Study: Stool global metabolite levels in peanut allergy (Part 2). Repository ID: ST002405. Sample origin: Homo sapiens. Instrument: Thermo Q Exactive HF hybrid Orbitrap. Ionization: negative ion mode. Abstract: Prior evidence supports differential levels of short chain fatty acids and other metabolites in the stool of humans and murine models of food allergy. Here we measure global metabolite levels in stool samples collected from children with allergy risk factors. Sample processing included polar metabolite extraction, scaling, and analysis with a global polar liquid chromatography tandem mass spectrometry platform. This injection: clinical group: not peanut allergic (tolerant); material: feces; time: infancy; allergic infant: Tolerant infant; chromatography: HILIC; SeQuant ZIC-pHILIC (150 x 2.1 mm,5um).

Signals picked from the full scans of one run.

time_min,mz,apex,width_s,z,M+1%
11.09,201.037,6.7e4,45,-,-
11.09,309.109,5.7e4,21,-,-
11.09,74.993,5.3e4,29,-,-
11.09,348.141,5.0e4,21,-,-
11.09,103.998,4.9e4,20,-,-
11.09,335.062,4.3e4,19,-,-
11.09,384.151,4.2e4,13,-,-
11.09,310.125,4.1e4,14,-,-
11.09,245.028,4.0e4,24,-,-
11.11,130.061,2.5e5,12,-,-
11.11,129.019,6.2e4,20,-,-
11.11,172.072,4.3e4,11,-,-
11.11,153.019,4.3e4,10,-,-
11.14,515.125,7.7e4,17,-,-
11.14,90.027,7.7e4,43,-,-
11.14,92.021,5.6e4,20,-,-
11.14,165.057,4.7e4,16,-,-
11.16,197.056,2.4e5,22,1,12
11.16,229.083,1.2e5,25,-,-
11.16,351.104,8.6e4,17,-,-
11.16,103.998,6.0e4,16,-,-
11.16,307.067,5.6e4,18,-,-
11.16,274.093,4.9e4,31,-,-
11.19,355.088,1.4e5,19,-,-
11.19,285.073,1.2e5,13,-,-
11.19,485.151,1.2e5,22,1,24
11.19,305.135,1.1e5,22,-,-
11.19,88.024,1.1e5,12,-,-
11.19,88.054,1.1e5,15,-,-
11.19,187.061,1.0e5,12,-,-
11.19,138.019,6.8e4,9,-,-
11.19,95.979,6.7e4,12,-,-
11.19,89.008,5.8e4,42,-,-
11.19,80.011,4.5e4,11,-,-
11.19,277.104,4.2e4,17,-,-
11.19,235.046,4.0e4,13,-,-
11.21,126.055,2.3e5,12,-,-
11.21,245.078,1.5e5,16,-,-
11.21,141.016,1.4e5,22,-,-
11.21,509.093,1.3e5,14,-,-
11.21,191.056,1.2e5,16,-,-
11.21,175.061,1.2e5,26,-,-
11.21,205.035,1.1e5,13,-,-
11.21,259.057,1.0e5,11,-,-
11.21,267.072,8.7e4,37,-,-
11.21,264.055,6.4e4,12,-,-
11.21,223.028,5.3e4,16,-,-
11.21,231.051,5.1e4,6,-,-
11.21,302.099,4.9e4,22,-,-
11.21,383.100,4.9e4,21,-,-
11.21,207.051,4.2e4,19,-,-
11.21,251.052,4.1e4,9,-,-
11.21,347.109,4.1e4,11,-,-
11.23,257.078,2.0e5,15,1,8
11.23,266.088,1.0e5,19,-,-
11.23,348.091,1.0e5,13,-,-
11.23,147.042,9.8e4,16,-,-
11.23,225.061,9.2e4,19,-,-
11.23,302.136,8.2e4,29,-,-
11.23,287.089,8.0e4,16,-,-
11.23,96.969,7.3e4,9,-,-
11.23,163.024,7.1e4,15,-,-
11.23,90.027,6.6e4,11,-,-
11.23,98.024,6.3e4,25,-,-
11.23,115.039,5.8e4,12,-,-
11.23,272.089,5.5e4,9,-,-
11.23,211.082,5.5e4,7,-,-
11.23,391.136,5.0e4,12,-,-
11.23,189.076,4.8e4,11,-,-
11.23,230.027,4.7e4,7,-,-
11.23,356.120,4.4e4,7,-,-
11.23,93.000,4.3e4,25,-,-
11.25,293.099,3.1e5,10,1,9
11.25,250.039,2.2e5,12,-,-
11.25,260.077,1.8e5,16,-,-
11.25,189.040,1.7e5,14,-,-
11.25,368.120,1.6e5,16,-,-
11.25,87.008,1.0e5,12,-,-
11.25,92.046,8.8e4,15,-,-
11.25,89.008,6.7e4,29,-,-
11.25,842.297,5.7e4,12,-,-
11.25,335.110,5.4e4,7,-,-
11.25,529.189,5.4e4,10,-,-
11.25,186.025,5.1e4,4,-,-
11.25,294.083,4.6e4,12,-,-
11.27,315.081,2.0e5,7,-,-
11.27,126.055,1.9e5,7,-,-
11.27,143.107,1.4e5,9,-,-
11.27,149.045,1.3e5,18,-,-
11.27,303.083,9.7e4,13,-,-
11.27,275.088,9.4e4,13,-,-
11.27,211.036,9.1e4,13,-,-
11.27,274.105,8.0e4,7,-,-
11.27,135.044,6.2e4,23,-,-
11.27,357.104,6.0e4,15,-,-
11.27,145.627,5.8e4,12,-,-
11.27,146.465,5.4e4,11,-,-
11.27,409.158,5.0e4,11,-,-
11.27,114.027,4.3e4,34,-,-
11.27,321.094,4.2e4,12,-,-
